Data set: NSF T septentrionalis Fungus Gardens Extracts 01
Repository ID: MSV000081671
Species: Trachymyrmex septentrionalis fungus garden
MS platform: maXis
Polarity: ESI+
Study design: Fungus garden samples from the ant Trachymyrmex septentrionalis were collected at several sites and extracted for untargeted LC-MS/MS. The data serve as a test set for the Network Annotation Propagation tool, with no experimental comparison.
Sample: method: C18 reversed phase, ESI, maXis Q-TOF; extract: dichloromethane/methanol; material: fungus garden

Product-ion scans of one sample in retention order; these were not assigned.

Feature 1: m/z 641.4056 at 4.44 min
175.116	7
213.164	4
239.180	9
257.191	100
258.193	10
275.206	4
285.186	10
303.195	16

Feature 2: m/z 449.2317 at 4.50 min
175.075	9
181.080	8
184.098	8
197.097	8
202.086	8
204.107	10
241.081	8
242.091	9
251.121	10
288.092	8
295.147	10
297.147	100
298.149	9
300.198	10
315.156	8
316.135	15
326.176	8
329.180	10
354.172	39
355.173	13
359.186	11
363.153	8
373.196	10
375.190	9
414.193	13
442.045	8
447.237	9
447.273	11

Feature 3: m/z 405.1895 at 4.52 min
184.081	44
196.120	41
210.082	50
213.122	42
223.029	44
227.117	46
227.184	44
231.139	44
243.141	100
245.116	66
254.190	43
258.119	41
265.082	39
269.161	52
285.179	45
299.166	58
305.164	42
315.185	53
325.214	39
329.177	89
330.176	69
340.186	55
347.196	48
358.194	51
389.234	40
397.163	46
403.221	74
405.187	59

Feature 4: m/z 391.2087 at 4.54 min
177.085	19
184.070	16
210.137	14
216.125	18
219.088	15
228.146	14
229.086	15
230.102	16
241.107	14
247.098	18
258.126	20
269.149	14
271.130	23
283.135	22
285.204	17
291.163	20
292.897	13
295.140	15
297.153	14
307.136	14
317.172	21
331.249	17
359.149	19
361.198	18
371.142	18
373.132	25
389.135	16
391.209	100

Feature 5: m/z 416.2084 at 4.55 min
168.101	5
184.075	6
199.074	9
201.165	5
203.110	6
205.108	5
206.062	4
215.084	4
215.145	6
219.137	4
231.135	4
238.132	4
253.160	30
256.207	4
257.229	4
273.116	6
281.147	6
299.163	100
300.165	20
323.185	5
327.157	9
331.145	4
362.194	4
375.210	4
385.155	5
393.198	4

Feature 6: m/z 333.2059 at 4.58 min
183.117	56
185.098	22
187.153	23
189.056	29
195.119	29
196.124	24
197.132	97
199.148	24
203.071	25
209.132	22
211.150	63
212.152	26
213.128	22
225.164	23
226.169	27
229.159	37
238.172	23
241.192	28
251.178	24
253.194	100
254.203	52
269.191	54
287.200	70
289.180	29
297.191	23
299.201	54
300.200	31
333.204	60

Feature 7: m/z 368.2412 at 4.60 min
169.100	21
185.133	21
187.146	19
195.113	13
196.121	13
197.135	25
199.148	17
201.164	100
209.132	21
211.150	35
215.143	15
225.164	40
227.144	15
239.181	14
241.194	19
245.193	16
247.173	23
253.196	29
257.190	20
267.169	17
271.203	13
285.185	24
287.199	24
288.204	15
303.197	23
313.192	14
315.186	14
331.188	14

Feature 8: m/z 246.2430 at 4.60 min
195.123	10
202.080	13
205.098	9
219.096	9
227.180	9
228.090	9
228.232	18
229.240	5
239.185	11
246.241	100

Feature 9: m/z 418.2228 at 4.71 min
182.101	11
184.076	22
187.106	13
195.030	8
195.075	9
195.104	11
205.125	10
219.194	11
221.133	9
239.176	11
245.156	10
255.167	9
271.201	8
285.185	100
286.194	32
287.162	10
310.124	11
311.164	10
315.191	11
321.148	8
352.199	10
357.158	8
370.197	10
374.198	14
386.205	12
399.255	13
403.205	9
406.161	8

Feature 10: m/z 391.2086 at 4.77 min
178.081	20
187.082	17
197.157	19
198.137	14
200.155	16
209.072	15
217.085	20
223.063	22
236.120	16
241.124	16
244.110	62
245.148	19
259.073	15
269.193	39
274.152	20
283.125	18
283.278	15
287.195	17
292.061	19
296.144	18
329.028	15
347.146	15
347.183	16
358.154	17
374.153	22
389.187	68
389.232	28
391.206	100

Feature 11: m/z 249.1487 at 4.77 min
170.098	100
171.105	10
173.098	10
181.098	6
190.075	13
199.155	9
209.092	6
217.084	9
218.107	8
229.097	13
232.109	19
233.119	51
234.120	20
247.133	10
249.147	21

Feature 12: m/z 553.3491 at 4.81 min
168.104	4
184.072	40
214.165	7
219.097	5
231.176	52
232.176	6
233.186	4
249.149	6
259.172	7
270.118	5
276.130	4
277.181	100
278.183	23
282.127	6
309.169	5
327.196	4
337.168	6
344.177	5
350.233	4
382.115	4
434.216	4
551.268	6

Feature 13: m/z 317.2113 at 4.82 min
187.035	15
187.078	15
187.147	27
195.119	28
197.133	78
201.126	22
211.152	62
212.149	46
213.127	15
213.162	21
215.148	33
225.162	22
226.217	19
228.232	44
229.158	18
237.163	16
243.210	20
244.217	16
253.194	75
254.199	15
269.183	14
271.167	17
271.210	100
273.185	22
299.200	23
315.159	28
315.194	17
317.207	68

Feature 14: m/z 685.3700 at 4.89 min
269.188	5
313.180	13
314.183	4
315.195	10
331.191	20
332.193	6
337.178	29
338.181	5
353.172	63
354.177	16
355.187	100
356.190	14
371.184	4

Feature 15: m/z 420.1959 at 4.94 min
195.116	4
197.126	5
201.091	4
219.101	4
253.173	4
259.030	6
259.126	4
261.033	5
261.221	5
271.076	4
272.146	6
281.144	7
283.161	5
284.163	5
290.141	4
291.158	4
301.079	5
303.063	5
303.154	4
321.146	6
329.170	9
360.009	4
377.016	6
377.155	7
383.198	5
390.159	6
418.186	6
420.195	100

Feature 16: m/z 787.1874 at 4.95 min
177.055	66
178.061	12
275.138	10
288.061	11
302.074	11
303.050	100
303.155	12
304.054	15
313.197	12
314.190	13
322.100	10
323.113	9
337.167	9
359.215	11
373.240	14
374.192	9
389.304	11
397.119	12
419.237	10
435.229	19
439.189	10
477.264	10
512.282	9
595.714	12
606.367	9
648.393	10
689.373	10
785.466	15

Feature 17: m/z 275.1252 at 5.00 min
173.086	20
179.101	20
185.131	13
187.083	11
189.128	16
202.169	11
203.085	10
211.148	27
212.043	18
212.242	14
213.083	18
213.172	18
215.181	9
230.095	100
237.164	15
240.075	14
247.105	23
256.161	16
258.087	6
270.138	12
273.170	12
275.122	6

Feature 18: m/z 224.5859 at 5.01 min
171.079	14
187.075	100
188.073	11
189.089	10
199.075	50
209.027	16
213.089	11
214.096	19

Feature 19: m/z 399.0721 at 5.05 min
185.138	15
189.090	18
197.133	19
207.133	17
215.067	16
227.148	24
241.154	19
252.145	19
257.190	29
267.175	18
271.176	15
279.213	18
285.184	56
297.158	25
307.156	18
317.994	17
321.024	20
325.003	37
333.205	31
338.171	17
343.016	74
344.655	18
361.018	80
364.222	17
379.035	100
380.035	24
381.023	16
397.218	37

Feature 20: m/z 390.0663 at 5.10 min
173.091	14
200.083	13
207.170	13
217.083	13
227.099	13
229.096	17
239.027	16
249.187	13
257.031	15
257.055	17
270.174	15
285.068	16
289.027	17
303.120	15
319.113	23
324.094	15
325.002	20
325.040	22
328.190	15
343.015	48
356.178	14
357.344	13
361.019	64
362.021	25
363.058	19
373.204	20
379.029	100
387.221	22

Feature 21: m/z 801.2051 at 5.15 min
177.055	100
178.061	23
195.076	18
227.064	15
233.162	14
239.135	17
257.219	19
259.166	20
263.094	15
287.055	45
298.153	19
299.157	19
317.068	77
318.065	20
327.162	23
329.141	16
329.183	14
334.169	26
376.236	15
379.159	21
389.158	21
405.232	14
406.072	15
468.157	15
584.175	14
617.106	15
694.203	17
785.530	21

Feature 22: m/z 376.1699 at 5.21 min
170.107	7
185.138	8
199.013	7
202.099	7
203.070	7
212.108	17
230.079	7
231.169	9
238.028	8
243.103	20
244.113	100
245.117	31
247.185	7
251.100	9
251.180	7
256.177	7
265.152	7
282.248	8
283.171	12
293.076	11
332.171	7
357.206	9
358.166	10
359.159	7
359.218	9
360.172	19
372.050	6
376.169	95

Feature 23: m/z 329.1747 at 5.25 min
169.102	9
187.074	19
187.113	9
193.099	13
200.085	11
201.094	14
203.110	13
211.112	16
214.094	21
215.105	21
216.120	16
222.136	14
227.102	10
228.219	10
229.122	13
230.128	27
241.120	21
246.125	24
254.124	16
265.161	31
266.122	10
268.148	18
283.167	100
284.173	16
285.181	13
311.163	17
327.157	16
329.171	81

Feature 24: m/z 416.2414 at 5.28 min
168.148	13
185.061	10
194.073	11
199.150	10
202.107	10
210.137	15
211.152	16
212.029	13
213.124	11
214.099	12
221.054	16
233.186	16
246.124	11
255.183	11
270.196	12
293.126	12
312.082	10
335.032	13
359.226	10
369.136	13
372.254	11
381.158	12
388.205	11
401.082	15
401.183	10
413.230	13
413.311	14
416.245	100

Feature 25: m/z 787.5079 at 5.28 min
175.116	13
177.092	15
217.156	13
239.186	16
266.172	24
279.095	15
299.191	17
301.068	15
301.142	17
301.227	19
343.197	13
348.254	100
349.170	17
349.257	46
350.269	31
363.208	21
371.166	15
376.249	14
389.212	16
401.177	15
416.234	18
417.245	15
417.667	16
422.137	15
423.388	15
447.235	16
501.262	14
585.445	14

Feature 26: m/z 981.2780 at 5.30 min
177.053	68
178.055	19
179.070	38
193.084	19
194.090	34
195.114	12
213.052	15
223.129	15
230.171	17
287.054	100
288.056	28
299.171	15
324.108	14
325.117	23
337.105	14
355.115	35
357.122	13
369.093	19
385.162	13
393.158	13
400.284	17
415.198	14
417.233	13
432.230	13
477.277	13
591.031	15
895.348	13
922.015	13

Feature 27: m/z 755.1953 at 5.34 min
184.076	25
223.157	12
228.110	10
300.041	10
301.071	63
366.167	10
369.204	11
371.214	9
373.260	12
386.294	9
390.167	12
392.237	9
393.225	9
401.190	23
403.205	15
407.212	11
409.164	100
410.165	35
413.187	12
414.175	11
434.168	10
441.227	9
519.246	9
529.753	10
573.249	10
600.321	11
648.409	9
711.961	10

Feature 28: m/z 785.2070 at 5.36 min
177.056	52
178.058	8
243.145	6
301.071	100
301.128	5
302.076	12
391.210	9
401.202	4
409.159	9

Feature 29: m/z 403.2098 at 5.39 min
181.082	37
187.130	49
189.135	57
196.139	42
200.111	46
209.128	47
210.962	45
211.094	50
216.173	38
227.150	46
230.096	46
230.160	48
242.103	39
243.135	71
265.157	39
285.185	59
286.190	45
289.199	44
301.209	45
305.215	41
323.231	44
329.167	49
385.229	58
387.213	73
388.221	47
401.154	52
401.229	52
403.204	100

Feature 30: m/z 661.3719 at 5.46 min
177.090	4
184.072	5
189.092	11
203.107	100
204.110	13
215.104	8
239.183	7
261.141	6
267.138	6
269.185	6
285.184	98
286.189	21
287.207	5
331.193	6
333.171	6
333.208	6
335.220	5
347.158	6
365.127	4
377.188	6
408.193	4
610.996	4
641.336	4
658.398	4
659.374	5

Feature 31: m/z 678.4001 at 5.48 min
243.136	20
244.104	16
255.175	18
284.183	16
285.186	100
286.189	30
299.202	23
335.162	19
341.295	17
345.140	16
348.215	64
351.187	17
354.179	17
363.185	17
375.208	18
377.241	22
415.142	20
415.235	15
431.180	16
449.236	16
498.248	16
559.236	15
575.325	18
577.524	21
644.296	18
674.373	16
675.391	21
676.370	22

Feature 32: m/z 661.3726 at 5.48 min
181.081	14
189.116	15
203.105	100
204.128	16
206.078	16
209.010	19
231.113	15
233.114	16
240.783	15
244.088	14
245.165	13
246.112	19
254.136	14
267.137	17
275.162	18
285.187	86
286.194	19
288.222	16
293.216	23
329.173	16
335.212	37
366.191	14
388.229	13
415.139	13
517.316	14
555.361	13
558.135	13
659.382	17

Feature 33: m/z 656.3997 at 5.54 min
339.194	90
340.196	23
357.204	100
358.207	26
359.209	4

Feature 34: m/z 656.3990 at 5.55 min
211.144	5
247.167	7
299.211	4
339.192	100
340.195	24
347.169	4
357.204	85
358.203	16
359.217	4
438.249	5

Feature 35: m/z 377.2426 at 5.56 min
171.124	15
178.094	14
183.117	15
189.130	16
190.131	23
191.086	21
203.083	15
205.076	15
216.100	20
221.099	14
231.074	13
231.103	84
232.113	14
243.103	31
245.228	14
253.159	76
253.193	40
271.211	17
285.154	15
299.161	100
299.193	35
300.168	31
313.159	23
315.120	18
331.145	14
359.174	29
363.116	15
375.173	26

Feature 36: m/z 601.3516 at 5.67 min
255.172	19
256.176	4
301.179	100
302.184	12
303.183	5
601.343	8

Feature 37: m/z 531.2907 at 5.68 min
176.072	16
184.073	33
185.135	21
187.149	29
214.160	100
227.148	17
232.131	17
232.171	37
233.070	18
233.134	18
233.159	17
233.176	22
245.092	19
251.118	21
251.144	19
261.160	27
279.104	19
317.250	20
332.087	17
346.041	21
351.227	24
359.185	21
370.203	20
372.238	21
487.273	18
497.278	20
529.299	45
531.297	18

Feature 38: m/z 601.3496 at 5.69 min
184.072	15
194.119	7
199.140	7
201.122	8
211.142	7
213.117	8
219.089	7
248.128	9
255.175	17
266.108	7
275.049	7
277.126	7
292.167	8
301.180	100
302.185	34
312.126	7
324.137	7
338.130	7
343.198	7
347.135	7
348.322	7
353.181	7
389.054	7
432.244	7
524.197	7
543.323	7
599.323	8
599.355	9

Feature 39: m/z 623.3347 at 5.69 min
166.088	59
185.134	67
237.099	55
240.077	60
241.146	53
251.125	79
263.108	50
275.164	53
295.167	54
297.198	55
323.125	57
323.167	65
333.140	87
347.186	54
363.215	55
380.184	52
387.700	60
389.153	57
410.144	54
500.308	54
512.314	55
531.312	54
540.003	63
573.198	62
591.306	53
620.387	54
621.330	100
621.409	73

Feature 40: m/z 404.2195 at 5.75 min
170.103	5
175.015	48
176.043	5
183.121	5
184.075	4
197.050	5
202.074	5
205.160	5
207.116	6
219.133	10
228.128	5
231.078	14
241.197	5
253.148	7
270.988	7
273.216	11
275.068	18
287.142	5
289.143	5
291.130	6
305.164	6
311.170	5
312.988	6
314.185	6
331.130	100
345.151	8
387.191	9
389.224	8

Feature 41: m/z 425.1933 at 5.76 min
184.083	26
191.101	15
192.079	16
198.110	14
213.129	15
216.150	13
217.109	18
219.108	13
229.099	26
233.105	13
243.098	13
259.166	18
268.188	16
273.099	21
292.227	17
293.149	15
302.220	13
335.099	13
340.159	13
345.211	13
361.081	13
361.138	13
362.235	16
387.290	16
407.155	13
409.172	18
419.304	14
425.190	100

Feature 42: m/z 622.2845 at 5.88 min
191.072	9
201.091	9
219.136	9
240.173	34
259.141	9
271.166	12
274.101	11
281.096	13
287.162	9
297.185	9
322.132	9
322.179	14
335.244	11
347.187	13
369.120	10
408.123	12
421.254	10
436.275	9
442.225	32
447.256	12
500.162	9
502.244	51
503.241	13
540.016	12
562.263	50
563.272	32
620.390	14
622.288	100

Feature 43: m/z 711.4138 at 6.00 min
184.071	4
331.190	9
349.207	11
365.199	7
367.217	9
375.184	33
376.187	12
381.263	4
393.195	55
394.192	12
411.204	100
412.208	18
413.206	5
711.414	17

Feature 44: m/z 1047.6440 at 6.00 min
393.196	7
411.205	11
711.412	100
712.413	36
713.423	10

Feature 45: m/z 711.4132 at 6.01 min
184.072	6
187.155	5
207.108	5
221.087	6
237.124	5
314.175	4
326.167	4
331.196	7
332.192	7
349.208	14
359.221	7
365.202	10
367.210	18
372.207	5
375.186	50
376.183	8
381.261	9
385.267	4
387.239	5
393.195	67
394.200	11
395.175	4
395.195	5
409.223	4
411.204	100
412.207	25
653.278	7
709.386	5

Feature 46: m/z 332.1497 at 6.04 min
183.116	13
184.121	10
185.129	21
187.122	10
197.136	9
200.115	8
201.167	11
203.104	11
225.118	8
243.210	15
245.113	12
253.199	17
257.138	10
260.171	9
268.260	20
269.265	100
270.331	10
283.059	9
286.074	19
294.180	9
297.073	30
301.055	9
313.190	8
314.079	8
315.080	27
316.079	18
326.161	10
329.101	11

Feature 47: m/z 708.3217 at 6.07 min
178.119	10
184.073	18
185.132	10
207.045	9
267.098	10
315.202	13
318.114	11
319.108	9
319.150	12
329.176	11
337.103	42
337.143	9
338.106	16
339.140	9
360.220	9
381.134	23
381.227	10
382.138	11
393.190	12
462.164	11
468.235	11
528.255	19
558.358	9
588.274	20
648.295	81
649.294	34
663.365	10
708.311	100

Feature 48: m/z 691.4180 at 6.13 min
184.072	100
184.100	17
207.100	13
215.148	18
267.177	23
285.149	17
286.193	15
289.153	16
329.199	34
335.117	23
338.104	14
345.211	13
348.321	13
355.198	17
357.203	100
358.207	27
359.218	25
379.206	30
389.174	15
395.202	15
405.233	15
410.191	14
427.202	14
523.224	19
642.848	14
688.349	16
689.328	34
689.395	14

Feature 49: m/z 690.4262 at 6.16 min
184.072	100
184.123	11
189.125	14
223.077	15
225.106	18
241.162	13
251.120	12
271.163	13
295.170	11
296.194	14
317.207	11
331.200	13
333.161	12
333.215	13
347.190	11
381.275	11
393.214	11
416.252	11
442.153	17
452.271	11
487.306	11
529.562	14
590.520	15
590.581	17
592.519	10
651.272	13
664.837	12
674.404	12

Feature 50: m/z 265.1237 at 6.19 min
192.088	8
193.099	14
195.121	9
202.078	8
204.090	6
217.092	10
219.079	7
226.079	8
227.079	7
228.093	23
229.098	100
230.097	9
230.117	8
232.087	6
247.108	7
263.078	8
263.257	9

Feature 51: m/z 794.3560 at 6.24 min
177.053	7
184.076	16
219.107	7
284.188	7
292.206	8
295.199	7
339.193	12
360.147	8
369.131	7
382.191	7
387.207	10
393.222	11
411.241	9
412.249	9
431.230	7
464.255	7
494.259	9
516.316	7
516.985	8
552.306	7
628.251	7
668.170	8
674.311	14
734.338	61
735.341	24
735.593	9
736.353	10
794.355	100
